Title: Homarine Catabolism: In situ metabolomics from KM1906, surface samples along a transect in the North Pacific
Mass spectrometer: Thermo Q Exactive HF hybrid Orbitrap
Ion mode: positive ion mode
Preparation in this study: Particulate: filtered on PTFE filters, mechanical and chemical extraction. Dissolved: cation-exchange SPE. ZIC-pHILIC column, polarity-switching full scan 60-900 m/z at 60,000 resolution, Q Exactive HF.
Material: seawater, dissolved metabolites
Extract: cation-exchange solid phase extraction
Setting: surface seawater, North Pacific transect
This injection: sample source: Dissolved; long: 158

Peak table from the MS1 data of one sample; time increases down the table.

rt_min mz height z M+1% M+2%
5.23 65.027 1.7e4 - - -
5.25 240.142 7.4e4 - - -
5.25 155.107 1.6e4 - - -
5.26 138.055 5.0e4 - - -
5.26 425.267 2.1e4 - - -
5.26 147.081 1.7e4 - - -
5.26 196.081 1.6e4 - - -
5.28 404.033 3.3e4 - - -
5.28 200.968 2.3e4 - - -
5.28 167.107 1.9e4 - - -
5.28 117.066 1.7e4 - - -
5.28 188.128 1.6e4 - - -
5.29 98.090 4.2e4 - - -
5.29 187.108 2.1e4 - - -
5.29 320.128 2.0e4 - - -
5.29 165.139 1.9e4 - - -
5.29 60.058 1.8e4 - - -
5.29 158.081 1.7e4 - - -
5.29 113.079 1.7e4 - - -
5.31 343.296 5.5e4 - - -
5.31 413.052 1.8e4 - - -
5.31 318.939 1.7e4 - - -
5.32 187.127 3.3e4 - - -
5.32 84.058 3.2e4 - - -
5.32 123.941 3.0e4 - - -
5.32 356.989 2.8e4 - - -
5.32 340.348 2.6e4 - - -
5.32 467.119 2.2e4 - - -
5.32 199.049 2.2e4 - - -
5.32 304.248 1.7e4 - - -
5.32 366.373 1.6e4 - - -
5.34 216.020 6.0e4 - - -
5.34 234.134 2.7e4 - - -
5.35 225.135 3.0e4 - - -
5.35 198.128 2.9e4 - - -
5.35 251.985 2.5e4 - - -
5.35 360.181 2.5e4 - - -
5.38 96.056 2.0e4 - - -
5.41 251.991 7.6e4 - - -
5.41 223.977 6.9e4 - - -
5.41 82.053 5.0e4 - - -
5.41 178.986 4.1e4 - - -
5.41 178.078 3.7e4 - - -
5.41 149.128 1.9e4 - - -
5.43 492.324 6.9e4 - - -
5.43 148.994 5.8e4 - - -
5.43 185.165 3.8e4 - - -
5.43 230.085 2.2e4 - - -
5.43 213.160 2.1e4 - - -
5.44 142.123 4.6e4 - - -
5.44 106.053 4.0e4 - - -
5.44 385.976 2.9e4 - - -
5.44 167.107 2.3e4 - - -
5.46 424.264 6.1e4 - - -
5.46 207.018 5.9e4 - - -
5.46 256.166 3.6e4 - - -
5.46 313.176 3.5e4 - - -
5.46 248.164 2.8e4 - - -
5.46 113.079 2.3e4 - - -
5.46 140.950 2.1e4 - - -
5.47 256.264 5.8e4 - - -
5.47 475.298 2.9e4 - - -
5.47 186.197 2.7e4 - - -
5.47 101.060 1.9e4 - - -
5.49 141.510 4.0e4 - - -
5.49 98.057 3.8e4 - - -
5.50 355.369 3.9e4 - - -
5.50 160.097 3.1e4 - - -
5.50 236.113 2.5e4 - - -
5.52 212.212 3.4e4 - - -
5.52 151.097 3.2e4 - - -
5.54 183.161 2.9e4 - - -
5.55 172.153 3.5e4 - - -
5.55 536.166 2.9e4 - - -
5.55 150.027 2.7e4 - - -
5.55 356.989 2.4e4 - - -
5.57 234.186 4.6e4 - - -
5.57 239.096 3.4e4 - - -
5.57 68.050 2.8e4 - - -
5.57 362.900 2.7e4 - - -
5.58 134.090 7.1e4 - - -
5.58 141.510 5.8e4 - - -
5.58 133.084 4.8e4 - - -
5.58 96.077 4.0e4 - - -
5.58 141.162 3.6e4 - - -
5.58 248.164 3.3e4 - - -
5.58 329.280 3.2e4 - - -
5.58 225.135 2.7e4 - - -
5.58 114.067 2.2e4 - - -
5.59 300.998 6.0e4 - - -
5.59 109.102 2.7e4 - - -
5.61 262.172 6.6e4 - - -
5.61 105.045 4.7e4 - - -
5.61 191.111 4.1e4 - - -
5.61 91.124 3.8e4 - - -
5.61 229.072 3.1e4 - - -
5.61 211.108 2.8e4 - - -
5.61 123.956 2.1e4 - - -
5.62 342.108 5.5e4 - - -
5.62 324.217 4.2e4 - - -
